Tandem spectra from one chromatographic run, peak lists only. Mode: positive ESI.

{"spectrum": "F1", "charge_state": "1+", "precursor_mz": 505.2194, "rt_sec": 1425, "ms2": [[309.240,3542],[310.244,1712],[459.379,9999],[460.356,9164],[461.332,695],[486.522,621],[487.384,1918]]}

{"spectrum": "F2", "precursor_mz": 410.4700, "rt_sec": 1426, "ms2": [[216.957,9999],[322.385,447],[328.115,733],[347.201,666],[350.171,1196],[365.333,2520],[369.149,1018],[374.127,517],[392.275,3556],[393.332,1978]]}

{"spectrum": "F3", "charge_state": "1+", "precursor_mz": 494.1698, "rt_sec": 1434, "ms2": [[184.123,444],[431.399,2966],[434.394,763],[436.502,439],[448.291,769],[449.473,9999],[458.431,591],[475.534,1517],[476.499,4482],[477.539,1538]]}

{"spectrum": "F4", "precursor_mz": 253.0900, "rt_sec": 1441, "ms2": [[147.115,984],[179.118,659],[193.072,1562],[195.107,3989],[197.105,1377],[207.163,1628],[211.084,6948],[217.219,2104],[225.234,723],[235.160,9999]]}

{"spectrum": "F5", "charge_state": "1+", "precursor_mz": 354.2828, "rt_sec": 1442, "ms2": [[103.062,9999],[175.071,7074],[309.224,494],[336.243,991],[337.254,3432]]}

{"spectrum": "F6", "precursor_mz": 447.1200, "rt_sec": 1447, "ms2": [[149.044,3003],[151.040,987],[225.040,795],[341.018,1088],[342.016,696],[343.014,6415],[359.026,1367],[360.028,1315],[361.024,9999],[431.083,679]]}

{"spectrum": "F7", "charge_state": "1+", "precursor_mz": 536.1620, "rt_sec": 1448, "ms2": [[149.044,5766],[167.054,1154],[221.083,1241],[281.049,7802],[299.060,9999],[341.016,1074],[344.974,2563],[359.026,1626],[415.034,4379],[417.854,1106]]}

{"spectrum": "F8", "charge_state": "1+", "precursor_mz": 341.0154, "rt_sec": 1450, "ms2": [[267.268,2407],[281.270,6205],[285.225,3152],[299.255,2771],[305.316,1753],[322.238,3320],[323.267,9999],[324.385,2278],[325.119,5541],[326.081,2578]]}

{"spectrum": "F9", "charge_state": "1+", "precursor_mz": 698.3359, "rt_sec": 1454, "ms2": [[184.072,423],[329.096,543],[385.154,410],[541.154,4052],[597.215,9999],[653.277,7480]]}

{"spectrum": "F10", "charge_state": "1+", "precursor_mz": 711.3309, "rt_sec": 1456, "ms2": [[526.510,2142],[549.531,2846],[613.518,5556],[624.586,2127],[626.362,2379],[651.282,2610],[653.375,3725],[692.883,3112],[693.654,9999],[694.561,2575]]}

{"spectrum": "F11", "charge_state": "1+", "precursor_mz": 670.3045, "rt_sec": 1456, "ms2": [[100.111,1138],[159.077,1065],[170.115,868],[191.994,2081],[192.055,5849],[251.068,859],[283.092,724],[299.079,1282],[442.340,972],[583.349,9999]]}

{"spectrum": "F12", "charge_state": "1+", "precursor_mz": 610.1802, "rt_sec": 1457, "ms2": [[149.044,4633],[221.083,5488],[239.093,2788],[266.997,1507],[281.049,3564],[285.008,9999],[299.060,4204],[344.975,1410],[355.067,9286],[400.982,2961]]}

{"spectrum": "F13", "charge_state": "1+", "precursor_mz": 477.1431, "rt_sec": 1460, "ms2": [[372.109,3340],[403.304,1905],[414.164,2656],[417.398,1907],[419.317,1167],[432.276,1520],[441.325,1086],[458.516,1473],[459.437,9999],[460.257,2661]]}

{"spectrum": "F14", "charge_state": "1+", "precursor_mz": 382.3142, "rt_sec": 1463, "ms2": [[103.096,9999],[175.079,5961],[220.190,441],[319.315,860],[322.306,782],[337.223,2086],[364.277,6083],[365.281,1885]]}

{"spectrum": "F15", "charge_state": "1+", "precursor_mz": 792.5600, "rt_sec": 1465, "ms2": [[95.085,607],[184.072,9999],[287.166,473],[388.750,461],[465.233,991],[509.199,1952],[605.542,948],[606.554,624],[607.553,4721],[651.531,1213]]}

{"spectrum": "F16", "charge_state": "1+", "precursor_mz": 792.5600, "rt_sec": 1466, "ms2": [[605.620,1571],[606.603,1610],[607.591,9999],[651.513,1033],[774.506,1076]]}

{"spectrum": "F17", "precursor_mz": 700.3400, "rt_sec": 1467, "ms2": [[641.471,472],[644.396,638],[654.343,1185],[655.323,9999],[656.432,400],[683.571,1271]]}

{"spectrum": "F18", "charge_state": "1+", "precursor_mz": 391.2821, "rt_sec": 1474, "ms2": [[113.060,2719],[148.994,7934],[166.969,1932],[260.990,2403],[279.122,9999],[373.326,981]]}

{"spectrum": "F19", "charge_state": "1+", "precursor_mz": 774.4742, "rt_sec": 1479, "ms2": [[183.955,3340],[339.301,1681],[390.348,2063],[589.565,8896],[633.764,3091],[711.605,1360],[729.543,1337],[731.285,2258],[756.609,9999],[757.608,2668]]}

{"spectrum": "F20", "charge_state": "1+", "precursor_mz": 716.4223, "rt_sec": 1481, "ms2": [[207.153,2140],[410.213,3659],[548.079,2210],[575.536,1100],[604.430,892],[660.566,1326],[670.416,1118],[671.410,9999],[698.449,1111],[699.466,931]]}

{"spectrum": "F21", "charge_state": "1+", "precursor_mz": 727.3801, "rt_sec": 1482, "ms2": [[369.142,745],[370.294,504],[607.647,407],[629.665,2320],[653.616,1396],[654.420,7446],[667.733,547],[669.398,9999],[709.526,895],[710.420,456]]}

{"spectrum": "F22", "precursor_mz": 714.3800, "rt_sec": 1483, "ms2": [[163.111,512],[181.025,1003],[184.071,558],[219.172,1075],[283.107,922],[313.118,2203],[369.180,8310],[557.202,4448],[613.264,9999],[669.327,5790]]}

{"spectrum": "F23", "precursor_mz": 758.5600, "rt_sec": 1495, "ms2": [[184.031,9999],[281.026,5112],[282.004,1035],[341.098,941],[355.076,1150],[429.123,3083],[503.200,4653],[504.192,1248],[699.629,1206],[740.638,1550]]}

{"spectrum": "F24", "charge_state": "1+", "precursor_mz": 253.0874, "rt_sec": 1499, "ms2": [[59.085,2932],[169.002,925],[193.055,937],[195.062,8056],[197.107,1760],[207.148,2622],[210.983,8998],[217.217,3022],[235.126,9999],[235.956,1030]]}

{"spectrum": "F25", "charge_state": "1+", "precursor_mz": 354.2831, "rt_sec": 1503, "ms2": [[103.060,9999],[175.075,8031],[266.977,424],[309.252,415],[336.358,1188],[337.245,3894]]}

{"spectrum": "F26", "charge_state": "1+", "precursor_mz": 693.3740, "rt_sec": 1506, "ms2": [[550.550,4441],[595.597,2151],[632.896,3128],[633.808,3677],[634.727,3581],[647.521,3187],[648.689,4076],[674.602,2583],[675.535,9999],[676.527,7760]]}

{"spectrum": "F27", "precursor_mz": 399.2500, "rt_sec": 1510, "ms2": [[129.085,432],[199.014,1363],[255.174,2522],[273.288,663],[299.146,9999],[353.381,629],[381.294,1180]]}

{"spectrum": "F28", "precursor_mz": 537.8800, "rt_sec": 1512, "ms2": [[281.047,1542],[282.077,1044],[283.063,1262],[477.760,767],[478.895,1115],[493.493,752],[504.081,1822],[505.122,3547],[520.142,7763],[521.149,9999]]}

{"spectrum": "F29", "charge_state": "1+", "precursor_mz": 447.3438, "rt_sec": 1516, "ms2": [[85.071,1533],[99.070,1614],[141.051,8051],[149.032,622],[289.020,9999],[307.148,3723],[387.241,518],[429.365,3664],[430.304,878],[431.108,8105]]}

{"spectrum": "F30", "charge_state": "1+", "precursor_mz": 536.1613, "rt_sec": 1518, "ms2": [[149.044,5878],[167.054,1240],[221.083,1163],[223.062,1123],[281.049,7665],[299.060,9999],[341.016,1117],[344.974,2561],[359.026,1417],[415.034,4609]]}

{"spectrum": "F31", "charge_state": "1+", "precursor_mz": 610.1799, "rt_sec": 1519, "ms2": [[149.044,4660],[221.083,5283],[239.093,2712],[266.997,1665],[281.049,3071],[285.008,9999],[299.060,4099],[355.067,9081],[400.982,2817],[418.991,1529]]}

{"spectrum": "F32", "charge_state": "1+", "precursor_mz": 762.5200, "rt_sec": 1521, "ms2": [[184.015,1427],[577.574,9999],[699.528,1108],[744.598,556]]}

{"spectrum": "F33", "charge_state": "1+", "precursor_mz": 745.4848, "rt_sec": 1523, "ms2": [[191.083,5751],[410.219,2676],[466.283,535],[508.313,664],[532.188,2810],[588.373,3288],[642.809,446],[644.329,8925],[700.418,9999],[727.677,528]]}

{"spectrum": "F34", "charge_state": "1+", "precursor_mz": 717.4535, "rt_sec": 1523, "ms2": [[135.080,632],[184.072,9999],[191.142,3794],[192.145,1553]]}

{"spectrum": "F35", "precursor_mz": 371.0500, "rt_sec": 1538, "ms2": [[128.987,1256],[146.985,1103],[194.965,2220],[241.097,1120],[259.159,3896],[295.038,995],[310.998,1277],[328.967,9999],[353.139,2441],[355.050,3974]]}

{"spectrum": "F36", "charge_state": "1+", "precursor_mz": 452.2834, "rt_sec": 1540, "ms2": [[389.376,1810],[392.298,524],[396.307,531],[407.267,9999],[408.458,430],[416.354,419],[420.097,576],[433.467,416],[434.386,3149],[435.353,2367]]}

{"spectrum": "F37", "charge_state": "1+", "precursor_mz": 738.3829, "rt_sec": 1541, "ms2": [[100.111,139],[162.912,109],[184.072,1686],[185.075,287],[186.077,172],[229.097,454],[330.088,104],[532.273,784],[548.247,1047],[738.382,9999]]}

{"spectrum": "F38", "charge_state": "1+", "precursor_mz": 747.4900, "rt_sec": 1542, "ms2": [[135.080,489],[184.072,9999],[185.076,859],[191.142,3667],[192.145,2494],[193.147,517],[463.215,1343],[465.231,696],[649.515,627],[747.486,6991]]}

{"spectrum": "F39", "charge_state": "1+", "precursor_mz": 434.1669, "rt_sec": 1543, "ms2": [[98.984,1966],[163.059,1205],[237.078,9999]]}

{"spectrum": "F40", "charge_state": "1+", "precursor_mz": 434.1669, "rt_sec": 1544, "ms2": [[237.072,2854],[322.939,588],[385.130,9999],[417.216,2101]]}

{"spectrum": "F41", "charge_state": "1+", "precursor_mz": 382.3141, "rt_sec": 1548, "ms2": [[103.013,9999],[175.125,7699],[322.380,829],[337.375,2580],[347.322,1111],[364.311,3657],[365.320,2124]]}

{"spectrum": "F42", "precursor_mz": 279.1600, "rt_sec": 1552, "ms2": [[149.077,2436],[167.036,911],[204.262,499],[205.085,9999],[221.195,476],[243.276,641],[261.172,3022],[262.178,519]]}

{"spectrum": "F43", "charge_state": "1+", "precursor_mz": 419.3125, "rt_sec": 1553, "ms2": [[127.034,5869],[148.985,1601],[195.098,615],[265.231,900],[275.133,9999],[293.145,3833],[361.231,517],[363.197,1251],[374.221,773],[401.356,3952]]}

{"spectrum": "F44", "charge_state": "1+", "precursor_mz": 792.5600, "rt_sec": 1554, "ms2": [[605.596,1301],[606.637,1916],[607.595,9999],[651.635,621],[774.633,1187],[792.558,605]]}

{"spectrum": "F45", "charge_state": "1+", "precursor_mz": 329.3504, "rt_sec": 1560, "ms2": [[98.984,9999],[116.967,693],[174.991,873],[176.988,415],[195.035,2529],[255.118,575],[268.262,1893]]}

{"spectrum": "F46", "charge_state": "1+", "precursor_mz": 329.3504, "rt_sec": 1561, "ms2": [[175.039,831],[250.948,5444],[252.981,9999],[254.016,621],[255.171,1349],[268.286,2090],[269.258,821],[284.188,1124],[311.190,3364],[312.261,911]]}

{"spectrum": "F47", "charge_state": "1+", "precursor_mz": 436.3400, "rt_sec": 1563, "ms2": [[387.117,701],[391.270,9999],[418.253,1109],[419.256,1110]]}

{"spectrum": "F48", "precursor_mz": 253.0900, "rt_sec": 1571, "ms2": [[151.135,457],[165.094,473],[169.047,961],[193.002,1214],[194.932,5034],[197.160,817],[207.223,1492],[210.956,6503],[217.239,1395],[235.140,9999]]}

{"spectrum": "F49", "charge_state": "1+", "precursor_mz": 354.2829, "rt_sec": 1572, "ms2": [[103.060,9999],[175.093,7450],[267.037,500],[337.266,3127]]}

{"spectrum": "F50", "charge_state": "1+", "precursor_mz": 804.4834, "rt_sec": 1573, "ms2": [[146.981,610],[184.072,9999],[619.521,1405],[621.482,1321],[717.441,723],[804.483,414]]}

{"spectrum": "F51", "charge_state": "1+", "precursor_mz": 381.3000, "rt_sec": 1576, "ms2": [[151.147,568],[179.147,428],[265.189,476],[269.136,848],[321.249,974],[323.200,885],[325.157,1144],[345.303,1791],[363.374,9999],[364.355,1487]]}

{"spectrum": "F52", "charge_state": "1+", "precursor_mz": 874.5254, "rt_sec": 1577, "ms2": [[590.311,720],[689.648,9999],[776.675,566],[787.637,2780],[856.639,3403]]}

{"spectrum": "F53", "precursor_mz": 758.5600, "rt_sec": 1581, "ms2": [[184.042,9999],[281.021,4895],[341.132,967],[355.194,867],[429.158,3493],[430.110,583],[503.029,4768],[504.161,1249],[699.553,1126],[740.491,1230]]}

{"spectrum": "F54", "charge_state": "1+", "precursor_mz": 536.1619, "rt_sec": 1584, "ms2": [[149.044,5956],[167.054,1056],[221.083,1170],[223.062,1084],[281.049,7626],[299.060,9999],[341.015,1036],[344.974,2502],[359.026,1472],[415.034,4558]]}

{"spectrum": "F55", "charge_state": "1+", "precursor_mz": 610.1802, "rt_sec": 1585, "ms2": [[149.044,1611],[221.083,2741],[239.093,1346],[281.050,1509],[285.008,3005],[299.060,1969],[311.293,1279],[355.068,9999],[400.982,1151],[415.035,933]]}

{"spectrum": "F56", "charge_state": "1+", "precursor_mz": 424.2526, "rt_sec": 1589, "ms2": [[100.112,9999],[123.079,8826],[141.119,5763],[185.043,5777],[228.015,6385],[230.238,6140],[309.922,7200]]}

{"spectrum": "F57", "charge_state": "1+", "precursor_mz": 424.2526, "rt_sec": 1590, "ms2": [[230.228,1137],[294.173,1089],[325.341,861],[361.267,1299],[364.243,1799],[379.353,5248],[388.396,960],[405.407,1238],[406.355,9999],[407.386,4406]]}

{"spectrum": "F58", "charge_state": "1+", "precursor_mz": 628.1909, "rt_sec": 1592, "ms2": [[207.047,867],[222.950,3630],[341.266,9999],[342.253,2856],[355.003,1741],[371.064,9521],[445.135,4316],[593.033,4433],[609.628,773],[610.662,1688]]}

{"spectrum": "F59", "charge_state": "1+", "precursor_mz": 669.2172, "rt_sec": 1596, "ms2": [[483.587,1083],[484.465,2033],[545.568,1835],[571.458,9999],[609.536,1153],[610.951,2245],[613.290,2101],[624.097,1122],[650.639,1677],[651.370,3059]]}

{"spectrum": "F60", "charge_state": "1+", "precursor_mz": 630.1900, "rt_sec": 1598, "ms2": [[222.992,4296],[225.103,1891],[355.102,2093],[357.182,3061],[371.116,7509],[372.137,3134],[373.133,9999],[447.187,7406],[595.147,9057],[612.768,2092]]}

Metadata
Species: Mus musculus
Instrument: LTQ Orbitrap Velos
Material: lung
Treatment: mock infection (PBS)
Time: 2 days
Method: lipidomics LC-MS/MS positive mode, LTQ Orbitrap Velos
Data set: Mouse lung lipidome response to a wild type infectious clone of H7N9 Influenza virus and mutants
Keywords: omics, lipidomics, H7N9
